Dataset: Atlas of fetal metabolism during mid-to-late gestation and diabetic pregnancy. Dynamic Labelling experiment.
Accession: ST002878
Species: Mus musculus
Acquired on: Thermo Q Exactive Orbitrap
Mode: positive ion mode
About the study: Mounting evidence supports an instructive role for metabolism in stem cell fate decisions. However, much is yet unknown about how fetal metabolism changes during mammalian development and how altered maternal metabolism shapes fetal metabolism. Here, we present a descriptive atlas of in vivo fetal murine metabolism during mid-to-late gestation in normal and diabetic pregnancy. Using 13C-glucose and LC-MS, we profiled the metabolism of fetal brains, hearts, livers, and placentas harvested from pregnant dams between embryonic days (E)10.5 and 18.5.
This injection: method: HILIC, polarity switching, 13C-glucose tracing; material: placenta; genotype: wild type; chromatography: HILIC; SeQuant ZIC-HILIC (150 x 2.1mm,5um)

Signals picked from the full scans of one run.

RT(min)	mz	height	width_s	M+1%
6.53	151.112	1.2e4	26	-
6.53	142.123	1.0e4	17	-
6.53	141.091	9.8e3	26	-
6.59	148.096	9.3e4	13	-
6.59	275.134	3.7e4	17	-
6.59	194.117	3.3e4	32	-
6.59	264.107	2.4e4	23	-
6.59	209.073	2.4e4	26	-
6.59	133.032	1.8e4	17	-
6.59	143.081	1.8e4	26	-
6.59	232.043	1.6e4	13	-
6.59	116.144	1.6e4	17	-
6.59	123.117	1.3e4	26	-
6.59	98.097	1.2e4	26	-
6.59	382.121	1.1e4	16	-
6.59	339.344	8.7e3	23	-
6.64	88.076	1.1e5	50	-
6.64	186.123	2.8e4	32	-
6.64	112.108	2.0e4	23	-
6.64	419.314	1.9e4	29	-
6.64	183.043	1.8e4	16	-
6.64	422.105	1.7e4	13	-
6.64	113.109	1.5e4	29	-
6.64	239.149	1.4e4	17	-
6.64	192.087	1.3e4	13	-
6.64	217.081	1.3e4	13	-
6.64	137.096	1.1e4	20	-
6.64	168.096	9.5e3	13	-
6.64	84.081	9.0e3	19	-
6.64	131.162	7.7e3	19	-
6.70	164.029	6.9e4	13	-
6.70	304.100	6.1e4	13	-
6.70	286.139	5.8e4	19	-
6.70	280.109	5.1e4	13	-
6.70	322.106	3.9e4	16	-
6.70	219.097	3.6e4	19	-
6.70	230.121	2.3e4	26	-
6.70	193.082	2.1e4	16	-
6.70	187.060	2.0e4	22	-
6.70	279.047	1.6e4	22	-
